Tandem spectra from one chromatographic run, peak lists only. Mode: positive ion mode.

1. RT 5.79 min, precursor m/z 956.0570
strong (>30%): 233.150 270.741 291.239 299.717 349.206 386.859 407.118 465.289 474.033 503.059 560.930 590.205 764.134 953.739
medium (5-30%): 367.379 415.708 425.481 523.052

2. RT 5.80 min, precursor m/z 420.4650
strong (>30%): 403.391
medium (5-30%): 401.380 404.409

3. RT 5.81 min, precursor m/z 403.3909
strong (>30%): 151.091
medium (5-30%): 133.069 341.365
weak (<5%): 152.178

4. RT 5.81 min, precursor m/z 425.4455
strong (>30%): 423.421
medium (5-30%): 405.384 406.379 407.369 408.385
weak (<5%): 117.143 233.251 283.216 363.365 364.881 367.367 377.657 380.350

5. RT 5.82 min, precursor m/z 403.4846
strong (>30%): 151.116
medium (5-30%): 89.110 133.109 152.182 341.239
weak (<5%): 385.406

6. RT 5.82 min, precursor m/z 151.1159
strong (>30%): 133.153
medium (5-30%): 106.965
weak (<5%): 63.093

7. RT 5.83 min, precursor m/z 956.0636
strong (>30%): 233.214 291.148 299.787 349.192 357.694 407.304 415.880 465.310 503.052 561.101 589.928 619.102 647.950 677.273 705.998 953.658
medium (5-30%): 523.150 764.339

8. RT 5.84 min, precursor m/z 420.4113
strong (>30%): 403.393
medium (5-30%): 401.389 402.594 404.419

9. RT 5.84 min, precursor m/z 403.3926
strong (>30%): 151.153
medium (5-30%): 89.073 133.073 152.198 341.275

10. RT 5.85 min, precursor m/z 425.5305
strong (>30%): 423.450
medium (5-30%): 405.458 407.355 408.454 409.418
weak (<5%): 233.254 283.309 291.233 309.331 339.352 363.414 380.318 389.442 391.433 416.447

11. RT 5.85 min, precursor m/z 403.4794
strong (>30%): 151.100
medium (5-30%): 89.082 133.074 152.078 341.260
weak (<5%): 342.323 385.326 401.366

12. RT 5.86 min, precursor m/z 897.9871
strong (>30%): 233.160 291.170 299.727 328.836 349.146 386.833 407.192 415.469 445.029 502.827 532.596 560.963 706.194 895.639
medium (5-30%): 465.240 523.249 589.776 880.830

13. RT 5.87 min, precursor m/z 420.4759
strong (>30%): 403.473
medium (5-30%): 401.387 402.560 404.519

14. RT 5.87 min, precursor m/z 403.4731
strong (>30%): 151.157
medium (5-30%): 89.079 133.063 341.237
weak (<5%): 152.083 342.341

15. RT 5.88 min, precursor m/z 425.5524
strong (>30%): 407.471 423.392
medium (5-30%): 175.183 405.351 408.432
weak (<5%): 117.101 217.201 231.232 233.240 269.327 363.349 365.347 379.300 380.425 389.206 409.455 416.174 417.122

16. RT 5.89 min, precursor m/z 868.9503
strong (>30%): 233.114 270.742 291.172 328.806 349.262 386.928 407.157 416.017 473.840 502.931 531.754 560.887 590.166 619.078 648.090 706.162 851.447 866.794

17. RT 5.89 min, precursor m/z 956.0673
strong (>30%): 233.255 262.078 291.313 349.387 357.683 407.162 465.233 502.884 532.543 561.025 677.112 953.814
medium (5-30%): 445.069 473.775 647.784 706.070 734.993 939.317

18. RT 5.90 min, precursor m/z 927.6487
strong (>30%): 233.231 291.312 328.344 349.327 357.780 386.862 407.233 415.793 444.818 465.292 473.913 503.121 560.828 590.088 648.117 735.695 909.802
medium (5-30%): 925.818

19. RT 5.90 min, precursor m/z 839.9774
strong (>30%): 175.201 233.192 270.833 291.149 329.000 349.143 357.418 386.701 407.180 415.667 444.708 473.762 560.937 589.798 618.929 648.125 822.865 837.653

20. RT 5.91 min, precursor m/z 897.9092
strong (>30%): 233.084 291.130 299.740 349.128 357.887 386.651 407.183 415.931 444.869 474.004 560.894 590.216 619.082 677.060 860.794 895.589
medium (5-30%): 465.195 880.618

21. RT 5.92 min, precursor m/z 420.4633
strong (>30%): 403.350
medium (5-30%): 401.455 404.379

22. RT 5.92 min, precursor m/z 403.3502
strong (>30%): 133.164 151.062
medium (5-30%): 341.378
weak (<5%): 107.121 152.140 385.406 401.330

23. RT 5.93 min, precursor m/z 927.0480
strong (>30%): 233.258 291.222 349.272 386.676 407.203 415.813 444.842 465.307 473.838 503.053 590.050 764.054 909.497 924.801
medium (5-30%): 523.445 541.563 560.871 888.974

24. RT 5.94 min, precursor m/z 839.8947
strong (>30%): 175.131 233.173 241.754 291.145 299.698 349.179 357.885 386.763 407.385 415.761 445.031 474.040 503.024 532.041 590.173 837.521
medium (5-30%): 465.343 647.863

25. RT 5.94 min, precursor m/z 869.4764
strong (>30%): 233.202 270.823 291.162 328.946 349.158 386.844 407.257 416.029 444.911 465.217 473.913 502.916 560.759 590.157 619.167 677.072 706.072 867.577

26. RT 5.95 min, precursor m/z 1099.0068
strong (>30%): 1080.980 1081.990 1096.926
medium (5-30%): 647.485 786.620 804.808 805.698 986.842

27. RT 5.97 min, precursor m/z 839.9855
strong (>30%): 233.283 291.141 349.113 415.866 473.961 502.728 561.074 837.621
medium (5-30%): 300.043 357.801 407.340 465.469 532.220 590.081 618.990 648.096 802.426 823.212

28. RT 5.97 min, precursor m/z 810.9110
strong (>30%): 175.017 233.161 241.923 291.107 299.827 349.279 357.694 387.088 407.473 415.706 444.932 474.074 531.961 589.868 619.502 643.523 793.745 808.721

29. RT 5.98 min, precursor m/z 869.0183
strong (>30%): 233.085 262.248 270.725 291.137 328.751 349.156 357.660 386.753 406.779 415.843 444.840 502.805 532.133 648.077 706.323 831.322 851.791 866.628

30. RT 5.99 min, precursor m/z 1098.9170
strong (>30%): 1098.914
medium (5-30%): 1096.849
weak (<5%): 647.424 786.537 985.979 1054.798 1081.066 1081.945 1096.130

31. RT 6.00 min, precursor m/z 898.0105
strong (>30%): 233.213 270.770 291.255 328.862 357.667 407.245 465.282 503.096 895.738
medium (5-30%): 349.076 386.751 523.225 532.421 618.868 648.209 860.364 861.246 880.334

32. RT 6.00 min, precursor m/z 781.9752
strong (>30%): 175.139 233.133 291.102 328.780 386.967 407.078 444.901 503.015 561.021 744.051 745.643 762.868 763.623 764.748 779.712
medium (5-30%): 349.386 415.811 761.875

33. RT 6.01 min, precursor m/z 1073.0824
strong (>30%): 1070.965
medium (5-30%): 804.720 1028.866 1053.837 1054.912 1055.992
weak (<5%): 406.459 648.068

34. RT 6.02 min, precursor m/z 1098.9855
strong (>30%): 1096.901
medium (5-30%): 647.507 786.652 985.872 1055.981 1080.052 1080.973 1081.967

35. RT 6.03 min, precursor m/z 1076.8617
strong (>30%): 609.515 627.445 1073.948 1074.879
medium (5-30%): 610.551 628.472 1058.884
weak (<5%): 558.493 591.576 1059.950

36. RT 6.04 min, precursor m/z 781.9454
strong (>30%): 175.116 233.141 291.180 299.843 328.699 349.222 386.773 407.183 415.773 502.868 619.084 744.654 745.667 762.684 763.686 764.665 779.562
medium (5-30%): 761.680

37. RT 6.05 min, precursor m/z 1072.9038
strong (>30%): 1072.904
medium (5-30%): 1071.007
weak (<5%): 580.047 647.668 804.618 1054.099 1055.010 1070.399

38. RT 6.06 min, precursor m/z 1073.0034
strong (>30%): 1070.806
weak (<5%): 407.417 580.412 647.633 1029.026 1054.955 1056.118

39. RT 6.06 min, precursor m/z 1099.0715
strong (>30%): 1096.932
medium (5-30%): 647.548 804.639 1056.009 1080.915 1082.860

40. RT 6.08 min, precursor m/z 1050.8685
strong (>30%): 609.527 627.485
medium (5-30%): 610.538 628.538 1032.946
weak (<5%): 558.525 591.495 1033.936

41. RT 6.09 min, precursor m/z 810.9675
strong (>30%): 233.257 291.263 299.793 329.208 349.250 357.725 406.699 415.802 465.321 473.995 532.156 561.019 590.109 647.847 791.681 793.044 793.712 808.806

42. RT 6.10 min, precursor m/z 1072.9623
strong (>30%): 1070.862
weak (<5%): 1054.989 1056.104

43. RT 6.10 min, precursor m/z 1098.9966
strong (>30%): 1096.898
medium (5-30%): 675.367 1081.028 1081.860
weak (<5%): 804.704 1056.014 1082.766

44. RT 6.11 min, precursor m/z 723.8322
strong (>30%): 233.149 663.615 664.554 665.580 704.822 705.589 706.650 721.700
medium (5-30%): 175.132 291.140 373.258 386.885 407.340 502.553 635.640 636.642 687.683 703.662

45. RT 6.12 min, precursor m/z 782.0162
strong (>30%): 175.178 233.217 291.084 415.862 502.975 762.587 763.693 764.780
medium (5-30%): 349.114 357.719 407.352 444.963 465.435 560.894 744.683 745.621 761.713 779.701

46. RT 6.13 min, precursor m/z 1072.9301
strong (>30%): 1070.902
weak (<5%): 804.636 1054.740

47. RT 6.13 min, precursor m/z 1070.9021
strong (>30%): 580.683 649.515 786.804 804.561 913.601 957.919 959.990 1028.975 1052.806 1054.767
medium (5-30%): 534.748 985.983

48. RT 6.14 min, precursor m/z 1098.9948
strong (>30%): 1098.980
medium (5-30%): 1096.898
weak (<5%): 580.420 647.507 657.573 675.498 676.453 787.633 968.737 1079.658 1080.658 1081.679

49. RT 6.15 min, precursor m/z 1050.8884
strong (>30%): 609.538 627.489
medium (5-30%): 610.619 628.472 1032.807
weak (<5%): 558.480 591.558 1033.839

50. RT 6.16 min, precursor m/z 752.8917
strong (>30%): 175.092 233.236 349.118 368.370 732.759 733.682 734.711 735.699
medium (5-30%): 291.246 329.102 369.427 386.796 407.316 444.814 531.844 590.013 736.533 750.497

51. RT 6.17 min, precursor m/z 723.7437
strong (>30%): 663.600 665.549 687.544 705.643 706.626 721.675
medium (5-30%): 175.049 233.125 291.102 493.510 532.153 635.550 647.641 664.597 686.195 688.609 703.734 704.784

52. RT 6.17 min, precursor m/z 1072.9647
strong (>30%): 1070.805
weak (<5%): 1055.042

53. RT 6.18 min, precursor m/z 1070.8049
strong (>30%): 467.324 580.543 786.776 898.071 941.618 958.691 959.898 1029.065 1052.859 1054.242 1055.109
medium (5-30%): 745.566 913.934 957.757

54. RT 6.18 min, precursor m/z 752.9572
strong (>30%): 175.157 233.164 270.728 291.103 328.778 349.214 357.652 714.993 732.754 733.721 734.827 735.597 736.363 750.647
medium (5-30%): 407.288 445.162 503.187 715.749

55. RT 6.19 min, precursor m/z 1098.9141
strong (>30%): 1096.789
medium (5-30%): 675.530
weak (<5%): 643.560 657.712 661.597 676.626 967.859 985.759 1078.939 1081.028 1081.895 1085.342

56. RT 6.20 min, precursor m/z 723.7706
strong (>30%): 663.569 687.494 705.750 706.695
medium (5-30%): 233.191 270.820 357.978 493.301 511.542 545.368 563.603 635.605 664.553 665.727 669.701 688.609 704.852 721.648

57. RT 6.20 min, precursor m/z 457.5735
strong (>30%): 439.447 455.424
medium (5-30%): 437.377 438.419 440.492 441.318
weak (<5%): 211.121 229.241 329.367 339.369 395.219 397.426 399.459 411.422 419.452

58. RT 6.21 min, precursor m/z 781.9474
strong (>30%): 175.043 233.162 291.222 762.696 763.614 764.588
medium (5-30%): 299.833 349.152 407.081 465.205 531.798 549.422 567.591 744.956 745.682 761.697 765.516 779.718

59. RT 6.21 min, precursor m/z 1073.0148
strong (>30%): 1070.808

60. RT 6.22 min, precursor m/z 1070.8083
strong (>30%): 649.238 786.556 804.644 959.892 1028.054 1028.801 1042.897 1052.912 1054.920

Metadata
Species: Halococcoides cellulosivorans
Acquired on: LTQ XL
Setting: hypersaline lake isolate
Material: archaeal biomass lipid extract
Project: Lipidome of archaea From Hypersaline Lakes2
